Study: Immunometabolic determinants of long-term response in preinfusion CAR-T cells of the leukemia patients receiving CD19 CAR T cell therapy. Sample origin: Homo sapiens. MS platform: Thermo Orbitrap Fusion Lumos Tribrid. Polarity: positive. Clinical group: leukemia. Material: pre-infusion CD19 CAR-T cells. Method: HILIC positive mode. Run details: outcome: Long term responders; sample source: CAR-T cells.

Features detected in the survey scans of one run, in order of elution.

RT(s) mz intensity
592 247.094 1.7e5
592 167.090 1.7e5
592 301.983 1.6e5
592 151.097 1.6e5
592 274.274 1.6e5
592 87.055 1.5e5
592 202.994 1.5e5
592 194.118 1.5e5
592 196.004 1.4e5
592 261.955 1.3e5
592 239.149 1.3e5
592 180.979 1.3e5
592 112.050 1.2e5
592 124.076 1.1e5
592 204.008 1.1e5
592 279.050 1.1e5
592 282.989 1.0e5
592 334.918 9.5e4
592 193.064 9.4e4
592 178.123 9.4e4
593 299.987 3.4e5
593 123.040 2.7e5
593 537.166 2.6e5
593 166.055 2.5e5
593 159.970 2.3e5
593 205.004 1.9e5
593 420.930 1.9e5
593 477.880 1.5e5
593 319.969 1.5e5
593 436.866 1.4e5
593 348.070 1.0e5
593 612.182 9.8e4
594 124.087 7.8e5
598 152.047 6.2e5
598 458.848 1.2e5
599 123.055 9.7e5
599 414.885 2.5e5
599 299.986 2.3e5
599 277.968 1.9e5
599 156.077 1.6e5
599 137.071 1.4e5
599 127.087 4.7e5
599 100.076 3.3e5
599 357.934 3.0e5
599 95.060 2.7e5
599 243.983 2.1e5
599 240.012 1.8e5
600 113.071 3.8e5
600 360.871 9.7e4
601 338.890 1.0e5
601 123.055 9.0e5
601 111.055 3.3e5
602 202.056 2.0e5
603 121.084 1.2e5
604 74.096 7.7e5
606 111.055 3.1e5
607 123.055 9.6e5
607 122.096 9.7e5
607 229.004 1.4e5
609 157.975 5.5e5
609 142.026 3.4e5
609 381.100 3.2e5
609 236.957 3.1e5
609 281.939 2.8e5
609 228.020 2.5e5
609 175.985 2.3e5
609 293.908 2.0e5
609 379.916 1.7e5
609 337.172 1.3e5
609 238.953 1.2e5
609 164.008 1.1e5
610 159.970 2.1e5
610 428.037 9.9e4
611 74.096 7.2e5
611 126.136 4.0e5
611 167.090 1.9e5
612 98.071 2.6e5
614 83.060 4.8e5
614 96.044 4.6e5
614 111.055 3.2e5
616 262.907 1.7e5
618 124.087 2.4e5
619 100.076 3.2e5
620 96.044 5.1e5
620 74.096 6.4e5
622 111.055 3.3e5
623 87.092 7.3e5
623 96.044 4.6e5
627 74.096 5.7e5
628 87.092 7.1e5
631 96.044 4.5e5
635 126.055 3.4e5
637 126.136 3.3e5
638 96.044 4.5e5
638 129.102 4.6e5
639 98.071 7.4e5
641 314.906 1.7e5
641 165.965 1.4e5
641 294.006 9.5e4
641 74.096 5.5e5
642 124.087 4.2e5
643 98.071 7.1e5
643 74.096 6.2e5
644 83.060 4.3e5
646 90.091 4.7e5
646 126.136 4.0e5
646 329.005 3.5e5
647 124.087 2.8e5
648 90.091 5.2e5
648 137.071 1.6e5
650 83.060 4.8e5
651 111.055 3.8e5
651 98.984 1.4e5
652 163.133 1.3e5
652 90.091 6.3e5
652 129.102 6.1e5
653 96.044 5.9e5
653 113.071 4.7e5
654 74.096 6.4e5
654 83.060 5.7e5
654 90.091 6.2e5
654 129.102 5.8e5
654 104.071 4.1e5
654 80.131 2.4e5
655 202.994 1.4e5
656 98.071 7.0e5
656 537.166 3.3e5
656 175.001 1.1e5
657 139.988 4.2e5
657 163.968 2.2e5
657 204.995 1.7e5
657 141.983 1.6e5
657 539.164 9.4e4
657 158.972 9.2e4
657 96.044 7.0e5
657 74.096 6.5e5
659 98.071 9.7e5
659 90.091 7.5e5
661 327.008 3.4e5
662 111.055 4.5e5
664 104.071 4.6e5
664 125.071 4.4e5
665 99.055 3.7e5
665 119.060 1.3e5
666 83.060 5.9e5
666 137.071 1.9e5
666 215.103 1.1e5
667 167.081 1.5e5
667 256.890 1.3e5
667 196.004 1.3e5
667 137.065 4.1e5
668 113.071 6.0e5
669 99.055 4.2e5
670 89.071 1.3e5
670 102.055 2.0e5
671 141.066 2.3e5
671 175.108 1.2e5
671 197.092 1.1e5
672 126.055 5.2e5
672 126.136 4.6e5
672 90.091 9.0e5
672 74.096 6.4e5
672 83.060 6.4e5
672 104.071 5.0e5
672 131.081 2.1e5
672 189.123 1.8e5
672 217.105 1.6e5
672 149.071 1.5e5
672 159.149 1.5e5
672 112.076 1.3e5
672 94.065 1.2e5
672 174.076 1.0e5
672 181.097 9.6e4
673 153.066 1.5e5
673 134.071 1.1e5
673 136.064 1.0e5
674 195.968 2.1e5
675 177.958 2.2e5
675 133.097 1.2e5
675 332.885 9.5e4
676 83.060 6.1e5
676 72.044 2.3e5
676 202.127 1.0e5
676 90.091 8.9e5
677 113.071 6.3e5
677 85.076 3.4e5
677 185.092 2.6e5
677 141.102 1.5e5
677 171.076 1.4e5
678 174.132 1.3e5
678 96.044 7.9e5
678 104.071 5.4e5
678 137.065 4.8e5
678 127.050 9.8e4
679 137.059 1.6e5
679 170.081 1.1e5
679 126.103 9.4e4
679 137.071 2.2e5
679 199.108 1.1e5
680 95.060 4.3e5
680 136.076 1.2e5
681 160.116 2.8e5
681 161.092 1.3e5
682 124.087 5.3e5
682 86.060 3.7e5
682 110.060 3.0e5
682 114.055 2.0e5
682 116.107 1.3e5
682 116.090 1.2e5
682 83.060 7.0e5
682 143.118 2.4e5
682 169.097 1.8e5
682 171.113 1.8e5
682 129.066 1.7e5
683 74.096 6.5e5
683 113.071 6.4e5
683 114.066 2.7e5
684 93.021 2.9e5
684 141.005 1.7e5
684 182.032 1.6e5
684 130.086 1.5e5
684 124.059 1.2e5
684 197.103 9.6e4
685 200.023 9.1e5
685 201.123 6.7e5
685 101.107 5.3e5
685 104.071 5.3e5
685 125.071 5.0e5
685 137.071 2.3e5
685 335.947 1.0e5
685 100.076 4.7e5
685 331.002 1.3e5
685 128.071 1.2e5
686 96.044 8.8e5
686 297.991 2.7e5
686 187.144 1.6e5
686 138.055 1.2e5
687 74.096 6.9e5
687 111.055 5.5e5
687 98.975 1.6e5
687 199.039 1.2e5
687 129.102 8.7e5
687 157.097 3.3e5
687 87.055 2.6e5
687 115.123 1.6e5
687 120.056 1.3e5
687 95.018 1.2e5
687 143.995 9.9e4
688 145.134 9.2e5
688 145.097 8.6e5
688 104.071 5.1e5
688 187.108 4.1e5
688 147.113 4.0e5
688 155.082 3.3e5
688 139.087 1.5e5
688 84.044 1.4e5
688 135.055 1.4e5
688 253.951 1.1e5
688 133.076 9.6e4
688 125.071 4.8e5
688 151.097 2.8e5
688 125.036 2.2e5
690 90.091 1.0e6
690 132.102 3.0e5
690 87.044 2.0e5
690 113.071 6.3e5
690 132.121 3.2e5
690 215.139 2.2e5
690 116.071 2.0e5
691 86.060 3.8e5
691 124.087 3.7e5
691 178.072 1.1e5
691 104.071 5.2e5
691 143.082 4.4e5
694 173.985 2.2e5
694 173.092 1.4e5
694 354.867 1.3e5
694 234.907 1.0e5
695 90.091 8.1e5
695 113.071 5.6e5
695 97.991 1.9e5
695 291.907 1.6e5
695 193.930 1.6e5
695 196.951 1.4e5
695 113.964 1.1e5
695 153.979 9.9e4
695 112.978 9.3e4
695 197.001 9.8e5
695 74.096 6.7e5
695 218.984 5.3e5
695 126.055 4.8e5
695 180.979 4.1e5
695 275.935 3.5e5
695 237.979 3.3e5
695 218.934 2.0e5
695 234.957 1.6e5
695 199.999 1.6e5
695 313.964 1.5e5
695 199.169 1.3e5
695 262.982 1.3e5
695 247.008 1.1e5
695 154.005 1.0e5
695 141.079 9.4e4
696 228.232 1.1e5
696 288.253 2.4e5
696 352.321 1.5e5
696 124.087 1.3e5
696 256.300 1.1e5
697 274.274 3.5e5
697 192.102 9.2e4
698 150.091 1.9e5
698 228.196 1.4e5
698 144.066 1.2e5
698 214.253 9.4e4
699 111.080 9.7e4
700 391.284 1.6e5
700 97.065 1.4e5
701 371.101 1.4e5
701 142.159 1.4e5
702 241.023 9.5e4
703 74.096 6.7e5
703 142.948 5.3e5
703 262.907 2.5e5
703 164.930 1.4e5
704 111.092 4.9e5
704 100.063 7.8e5
704 197.103 5.3e5
704 102.055 4.3e5
704 179.093 4.0e5
704 72.068 3.0e5
704 102.091 1.3e5
704 178.109 1.2e5
704 162.076 1.2e5
704 98.074 1.0e5
705 72.081 2.5e5
705 214.988 2.4e5
706 101.071 6.3e5
706 111.092 6.1e5
706 126.103 5.8e5
706 128.118 4.4e5
706 163.098 4.1e5
706 103.087 3.9e5
706 88.076 3.8e5
706 112.087 3.1e5
706 137.082 3.0e5
706 153.114 2.3e5
706 109.076 2.3e5
706 117.066 2.0e5
706 202.108 1.8e5
706 75.055 1.4e5
706 157.134 1.3e5
706 114.103 1.3e5
706 130.134 1.2e5
706 142.097 1.2e5
706 152.082 1.1e5
706 136.087 1.1e5
706 155.129 1.1e5
706 128.082 1.1e5
707 140.082 8.5e5
707 83.060 7.0e5
707 99.055 6.5e5
707 81.045 5.7e5
707 122.071 4.1e5
707 97.076 4.0e5
707 74.060 2.4e5
707 110.071 2.3e5
707 100.039 2.1e5
707 130.097 2.0e5
707 99.092 1.7e5
707 96.068 1.6e5
707 126.066 1.5e5
707 119.081 1.5e5
707 99.068 1.4e5
707 85.040 1.4e5
707 96.056 1.3e5
707 138.103 1.1e5
707 166.097 1.1e5
707 154.098 1.0e5
707 127.087 8.5e5
707 111.055 4.3e5
707 138.066 1.2e5
708 684.203 1.0e5
708 96.044 5.7e5
708 137.071 1.6e5
710 664.457 2.8e5
710 680.480 1.2e5
712 663.454 5.9e5
713 137.071 1.5e5
714 74.096 5.7e5
714 262.907 1.9e5
715 124.087 1.0e6
715 142.948 4.4e5
717 83.060 6.3e5
717 87.092 6.2e5
719 164.930 1.6e5
721 96.044 3.8e5
724 98.071 6.1e5
724 124.087 5.5e5
726 96.044 3.4e5
728 87.092 6.0e5
